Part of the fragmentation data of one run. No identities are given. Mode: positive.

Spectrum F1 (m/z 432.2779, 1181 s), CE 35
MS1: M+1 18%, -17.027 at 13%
large (> 20 %)	415.1938

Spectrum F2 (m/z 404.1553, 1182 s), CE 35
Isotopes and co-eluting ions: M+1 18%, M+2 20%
small (≤ 20 %)	187.1796,189.0239,211.1808,224.9571,231.0440,248.9492,315.1109,386.3440
large (> 20 %)	205.1765,229.1100,247.1006,333.0515,351.0302,369.0273

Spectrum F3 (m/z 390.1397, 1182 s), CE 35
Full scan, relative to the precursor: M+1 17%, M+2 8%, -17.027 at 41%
small (≤ 20 %)	215.2050,326.7939,344.2910,345.3363,349.0948,349.8423,352.0001,367.3302,381.3922
large (> 20 %)	318.3213,319.1034,336.8879,353.7952,354.7854,371.2816,371.8979,380.0432,380.7038

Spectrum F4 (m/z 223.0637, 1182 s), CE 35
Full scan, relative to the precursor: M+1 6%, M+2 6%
small (≤ 20 %)	209.0662
large (> 20 %)	207.0681

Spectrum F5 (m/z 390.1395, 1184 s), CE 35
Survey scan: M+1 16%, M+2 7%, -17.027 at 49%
small (≤ 20 %)	215.0830,318.1361,330.3625,344.0153,345.7806,352.2058,353.3005,370.0565,381.3020
large (> 20 %)	318.9910,336.7845,371.7288

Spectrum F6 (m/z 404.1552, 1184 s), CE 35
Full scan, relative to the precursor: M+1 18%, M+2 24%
small (≤ 20 %)	187.0942,189.0647,211.1239,230.9362,248.1125,249.0866,368.3910,385.9719
large (> 20 %)	205.1286,229.1732,247.1079,315.1043,332.9894,351.0924,369.0646

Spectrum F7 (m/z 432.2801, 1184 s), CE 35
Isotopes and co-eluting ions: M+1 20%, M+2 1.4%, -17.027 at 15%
large (> 20 %)	415.1763

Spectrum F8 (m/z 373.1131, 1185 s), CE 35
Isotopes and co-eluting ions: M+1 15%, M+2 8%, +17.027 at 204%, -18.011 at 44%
small (≤ 20 %)	222.1692,235.0527,286.2837,311.3511,318.8525,328.3008,336.8138,342.0493,349.0783,349.9501,350.7955
large (> 20 %)	244.1624,312.1499,312.9996,314.2913,354.8503,357.0539,364.4237

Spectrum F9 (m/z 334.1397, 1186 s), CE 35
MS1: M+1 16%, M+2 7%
small (≤ 20 %)	189.1891,206.1149,317.1833
large (> 20 %)	188.1571,205.0473

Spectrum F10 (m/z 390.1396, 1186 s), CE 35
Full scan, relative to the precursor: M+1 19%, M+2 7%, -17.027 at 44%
small (≤ 20 %)	214.9649,255.2081,306.8912,313.0039,318.2803,330.7900,344.1974,346.1055,348.7456,352.8504,370.3422,375.0610
large (> 20 %)	319.0695,337.1785,354.1997,354.9131,371.4378,380.8239

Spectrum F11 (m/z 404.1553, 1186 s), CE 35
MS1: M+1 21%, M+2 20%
small (≤ 20 %)	187.0712,211.1208,231.0847,248.3083,249.1140,266.1194,315.1518,358.1254,386.0690
large (> 20 %)	189.0724,205.0534,229.0964,247.1163,333.0446,351.1667,368.9637

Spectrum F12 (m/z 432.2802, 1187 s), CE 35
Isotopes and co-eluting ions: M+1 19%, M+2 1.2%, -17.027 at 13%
large (> 20 %)	415.2120

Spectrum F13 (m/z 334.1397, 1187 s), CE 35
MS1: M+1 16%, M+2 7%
small (≤ 20 %)	317.0718,318.2747
large (> 20 %)	188.1778,189.2015,205.1631,206.1314

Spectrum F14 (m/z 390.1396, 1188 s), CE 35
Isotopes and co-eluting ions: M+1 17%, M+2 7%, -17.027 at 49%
small (≤ 20 %)	297.7713,308.9541,318.0638,318.8852,336.7214,344.0238,346.2758,348.8737,371.1999,375.6780,379.9312,380.9162,381.7084
large (> 20 %)	372.1759,372.8657

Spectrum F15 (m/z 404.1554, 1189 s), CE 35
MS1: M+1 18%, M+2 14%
small (≤ 20 %)	187.0258,189.0952,211.1824,231.0254,248.1388,249.0965,266.0138,341.0735,359.1348,394.7953
large (> 20 %)	205.1383,229.0636,247.0602,315.2211,332.9980,351.0411,368.9608,386.0707

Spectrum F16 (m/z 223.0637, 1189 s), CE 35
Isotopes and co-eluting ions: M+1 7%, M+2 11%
small (≤ 20 %)	209.1286
large (> 20 %)	207.0959

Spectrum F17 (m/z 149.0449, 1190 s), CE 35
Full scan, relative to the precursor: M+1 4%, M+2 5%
large (> 20 %)	133.0501

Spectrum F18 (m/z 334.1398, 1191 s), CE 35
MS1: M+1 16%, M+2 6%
small (≤ 20 %)	189.2162,206.1437,287.1427,288.2247,314.9728,316.1602,317.1303
large (> 20 %)	188.1509,205.0711

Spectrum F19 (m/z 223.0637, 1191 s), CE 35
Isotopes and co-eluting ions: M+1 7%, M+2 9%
small (≤ 20 %)	209.0820
large (> 20 %)	207.0811

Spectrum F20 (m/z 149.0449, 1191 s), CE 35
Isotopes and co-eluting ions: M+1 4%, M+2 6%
small (≤ 20 %)	121.0348
large (> 20 %)	132.9928

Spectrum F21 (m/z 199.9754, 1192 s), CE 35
small (≤ 20 %)	74.0952
large (> 20 %)	158.9892

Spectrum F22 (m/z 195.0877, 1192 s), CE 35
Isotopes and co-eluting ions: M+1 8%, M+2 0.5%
small (≤ 20 %)	152.1029,178.1017
large (> 20 %)	138.0881,139.1441,155.0993

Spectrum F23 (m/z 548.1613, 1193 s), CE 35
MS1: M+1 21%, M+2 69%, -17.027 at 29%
small (≤ 20 %)	282.8436,378.1772,396.2021,477.0590,494.9893,512.3718,514.1539
large (> 20 %)	377.1147,395.0977,513.0181,530.6708

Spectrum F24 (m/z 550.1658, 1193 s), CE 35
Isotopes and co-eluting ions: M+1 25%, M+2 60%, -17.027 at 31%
small (≤ 20 %)	283.2792,479.2424,497.2720
large (> 20 %)	284.8845,377.1920,379.1193,395.1055,397.0325,514.9746,532.5550

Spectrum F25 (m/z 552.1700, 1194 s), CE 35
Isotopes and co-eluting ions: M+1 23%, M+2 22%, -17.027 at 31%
small (≤ 20 %)	286.7881,395.1587,399.1402,499.0045,516.4089,533.9095
large (> 20 %)	379.1218,397.0759,517.2388,534.7895

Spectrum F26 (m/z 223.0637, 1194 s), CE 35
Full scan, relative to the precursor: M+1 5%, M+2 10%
small (≤ 20 %)	209.0248
large (> 20 %)	207.0834

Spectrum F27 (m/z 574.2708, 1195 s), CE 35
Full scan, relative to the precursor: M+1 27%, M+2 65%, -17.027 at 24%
small (≤ 20 %)	231.1273,376.3356,392.9160,410.7349,425.9884,555.5449,565.5082
large (> 20 %)	359.0777,376.9673,394.3970,395.0518,556.2752

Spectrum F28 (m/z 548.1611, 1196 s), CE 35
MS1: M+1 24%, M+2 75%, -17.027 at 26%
small (≤ 20 %)	282.8975,396.2140,494.9377,512.3934
large (> 20 %)	377.1768,395.0803,513.0757,530.6548

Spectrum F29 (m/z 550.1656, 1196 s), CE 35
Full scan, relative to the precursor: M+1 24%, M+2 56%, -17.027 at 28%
small (≤ 20 %)	284.3183,284.9859,479.2172,531.9203
large (> 20 %)	377.1871,379.1115,395.0745,397.2176,497.1007,514.5416,515.2077,532.6474

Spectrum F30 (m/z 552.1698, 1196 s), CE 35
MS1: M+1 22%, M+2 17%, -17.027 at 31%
small (≤ 20 %)	286.8504,395.1307,399.0385,481.1168,499.0023,509.0491,516.3281
large (> 20 %)	379.1400,397.0603,517.0255,534.7492

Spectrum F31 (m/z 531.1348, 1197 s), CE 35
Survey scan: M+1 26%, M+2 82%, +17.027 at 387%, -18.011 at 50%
small (≤ 20 %)	359.2479,382.2823,402.3656,465.7552,470.9954,475.1028,484.9737,489.8157,495.2055,503.4323,514.8209,516.1088,521.6098,522.5404
large (> 20 %)	377.0165,395.0643,502.2462,512.9859

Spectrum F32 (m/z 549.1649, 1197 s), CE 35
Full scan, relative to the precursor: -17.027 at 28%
small (≤ 20 %)	282.8088,283.9492,377.1260,495.5222,496.1564,513.4643,531.0460
large (> 20 %)	378.1680,395.0874,396.1714,514.2245,531.6506

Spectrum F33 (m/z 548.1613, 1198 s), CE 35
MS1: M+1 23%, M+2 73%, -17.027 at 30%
small (≤ 20 %)	282.8877,396.1241,494.9824,512.4789,514.1107,529.4789
large (> 20 %)	377.1284,395.0599,513.0940,530.6207

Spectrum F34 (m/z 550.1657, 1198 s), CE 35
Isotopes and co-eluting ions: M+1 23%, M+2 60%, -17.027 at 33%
small (≤ 20 %)	282.8389,284.1688,284.8322,479.0506,496.9724,514.3990,531.6741
large (> 20 %)	377.0903,379.0821,395.0479,397.0052,515.0535,532.6629

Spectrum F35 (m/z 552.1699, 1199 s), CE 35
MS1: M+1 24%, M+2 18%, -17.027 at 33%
small (≤ 20 %)	286.8675,395.0977,399.1761,481.0202,499.1019,516.4703,533.9518
large (> 20 %)	379.1548,397.0895,517.1519,534.8210

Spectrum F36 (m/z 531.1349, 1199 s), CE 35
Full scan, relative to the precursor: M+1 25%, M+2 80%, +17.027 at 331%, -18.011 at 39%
small (≤ 20 %)	282.9366,375.2609,377.0799,384.9902,409.1468,427.2844,467.2604,485.3178,487.2952,494.6906,501.1763,503.2512,514.0125,517.9516,519.3953,521.4774
large (> 20 %)	395.1578,513.0019

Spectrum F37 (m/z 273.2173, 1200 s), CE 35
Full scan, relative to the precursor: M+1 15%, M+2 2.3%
small (≤ 20 %)	112.1211,130.1414,132.0976,168.1488,227.2821,255.1112
large (> 20 %)	86.1168,114.1471,186.1670

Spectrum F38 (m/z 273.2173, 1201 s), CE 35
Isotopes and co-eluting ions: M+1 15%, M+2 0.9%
small (≤ 20 %)	133.1548,138.1007,168.0447,187.2273,196.1685,214.1461,226.2575,229.1552,230.8248,231.8813,254.2438,256.0217
large (> 20 %)	86.0404,130.1638,132.1618,186.1346,227.2276,255.1185

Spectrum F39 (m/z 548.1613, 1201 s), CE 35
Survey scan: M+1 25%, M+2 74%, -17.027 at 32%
small (≤ 20 %)	495.0366,529.9722,530.7778
large (> 20 %)	377.1703,395.1415,513.0433

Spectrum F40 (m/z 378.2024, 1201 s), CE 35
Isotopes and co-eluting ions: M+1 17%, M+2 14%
small (≤ 20 %)	159.1096,163.1554,192.1400,198.1836,220.1990,237.1295,318.1643,332.2367,337.0141,355.6854,360.2502,369.1454,369.7771
large (> 20 %)	146.0576,174.1697,202.1683,350.2750,364.7704

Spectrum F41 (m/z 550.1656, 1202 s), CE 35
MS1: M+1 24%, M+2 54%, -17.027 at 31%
small (≤ 20 %)	284.3385,285.0511,377.2204,478.8876,497.0580,513.1900,514.2785,531.2306,540.6172
large (> 20 %)	379.0807,395.1074,396.9777,515.0330,532.6389

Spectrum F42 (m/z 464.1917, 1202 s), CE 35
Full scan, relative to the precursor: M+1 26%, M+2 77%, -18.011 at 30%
large (> 20 %)	444.3091,446.2010

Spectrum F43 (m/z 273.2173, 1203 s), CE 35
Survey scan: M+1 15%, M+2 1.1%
small (≤ 20 %)	168.2174,172.1548,196.0591,213.9772,228.2578,255.2839
large (> 20 %)	86.0737,112.1225,130.0632,132.1029,186.0979,227.2377

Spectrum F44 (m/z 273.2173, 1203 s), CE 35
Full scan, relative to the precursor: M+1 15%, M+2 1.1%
small (≤ 20 %)	168.2072,169.2175,196.1862,197.1383,215.2455,227.2444,232.7705,256.0577
large (> 20 %)	86.0862,87.1028,112.1489,113.0771,130.1035,131.0360,132.0948,186.1078,187.1223,228.2536

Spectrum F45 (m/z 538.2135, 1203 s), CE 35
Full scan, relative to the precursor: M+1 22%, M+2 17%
small (≤ 20 %)	272.1907,519.9526
large (> 20 %)	290.1543

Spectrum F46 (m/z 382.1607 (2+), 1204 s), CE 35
small (≤ 20 %)	320.2536,367.5934
large (> 20 %)	338.2308

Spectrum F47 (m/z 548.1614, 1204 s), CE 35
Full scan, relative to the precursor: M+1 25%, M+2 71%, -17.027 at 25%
small (≤ 20 %)	273.3171,274.2413,282.8924,477.0947,494.6502,495.2595,512.4555,530.0850,530.7972
large (> 20 %)	377.1014,395.0983,513.1716

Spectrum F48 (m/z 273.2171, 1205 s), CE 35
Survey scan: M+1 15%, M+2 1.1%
small (≤ 20 %)	87.0316,168.0651,187.0848,214.2722,228.2545
large (> 20 %)	130.0818,132.0997,186.1121,227.2747

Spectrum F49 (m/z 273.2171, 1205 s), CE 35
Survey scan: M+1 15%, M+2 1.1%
small (≤ 20 %)	168.0627,169.1522,172.0869,173.1855,196.2109,214.0910,215.0744,227.2838
large (> 20 %)	112.0495,113.1143,130.1278,131.1464,132.1090,186.1446,187.1286,228.2708

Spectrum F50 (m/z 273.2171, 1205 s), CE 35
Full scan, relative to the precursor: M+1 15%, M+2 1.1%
small (≤ 20 %)	168.1907,169.1756,216.1737,257.0056
large (> 20 %)	86.0890,87.1210,112.0928,113.0152,114.0680,130.0256,132.1703,134.1595,170.1017,186.0861,187.2209,188.2271,227.2205,229.2667

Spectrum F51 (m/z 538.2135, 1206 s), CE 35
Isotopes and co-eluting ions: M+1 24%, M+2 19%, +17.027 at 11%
small (≤ 20 %)	272.2419,475.8892,519.9695
large (> 20 %)	290.1791

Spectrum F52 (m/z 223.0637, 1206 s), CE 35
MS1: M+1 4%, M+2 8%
small (≤ 20 %)	209.0150
large (> 20 %)	207.0810

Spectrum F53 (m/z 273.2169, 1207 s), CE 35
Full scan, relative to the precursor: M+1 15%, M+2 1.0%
small (≤ 20 %)	131.1608,168.1265,187.2020,214.0821
large (> 20 %)	112.0755,130.0596,186.2131,227.2343

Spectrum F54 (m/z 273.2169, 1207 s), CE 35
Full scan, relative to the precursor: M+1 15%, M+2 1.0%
small (≤ 20 %)	172.2179,196.1466,215.1106,227.2550
large (> 20 %)	86.1209,87.0813,112.0648,130.1043,131.1522,169.0934,186.1324,187.1664

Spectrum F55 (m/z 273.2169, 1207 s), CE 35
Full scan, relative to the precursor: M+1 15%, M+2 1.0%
small (≤ 20 %)	169.1249,170.0939,215.0056,216.1477,257.1099
large (> 20 %)	86.1013,112.0646,113.1535,114.0635,130.1125,132.1115,133.1743,134.1548,186.1216,187.1219,188.2236,227.2760,229.2742

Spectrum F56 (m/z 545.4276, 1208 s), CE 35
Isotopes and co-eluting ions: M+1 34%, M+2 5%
large (> 20 %)	273.2559

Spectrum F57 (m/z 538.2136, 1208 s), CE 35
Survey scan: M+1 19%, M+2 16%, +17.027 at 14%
small (≤ 20 %)	272.1400,520.1100
large (> 20 %)	290.2022

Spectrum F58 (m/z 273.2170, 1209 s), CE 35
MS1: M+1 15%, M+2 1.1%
small (≤ 20 %)	158.0819,196.1484,213.9855,228.2469
large (> 20 %)	86.1026,130.1405,168.1020,186.0225,227.2556

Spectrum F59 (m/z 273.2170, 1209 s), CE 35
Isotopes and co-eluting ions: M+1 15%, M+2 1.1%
small (≤ 20 %)	173.0538,215.1777,256.1027
large (> 20 %)	86.0607,112.0498,130.0087,131.1075,132.1415,186.1513,187.2089,228.1405

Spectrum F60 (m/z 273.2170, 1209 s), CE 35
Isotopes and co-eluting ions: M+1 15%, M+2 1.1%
small (≤ 20 %)	168.0905,170.0884,216.2207,257.2733
large (> 20 %)	86.0626,87.0952,112.0909,113.0321,114.1474,129.9889,131.0509,132.1148,133.1180,134.1454,186.1244,187.1861,188.2063,227.2288

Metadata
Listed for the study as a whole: Physcomitrium patens, blank sample
Acquired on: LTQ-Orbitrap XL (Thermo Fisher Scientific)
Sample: tissue: gametophore; treatment: 18O treatment; strain: Gransden; organism: Physcomitrium patens
Dataset: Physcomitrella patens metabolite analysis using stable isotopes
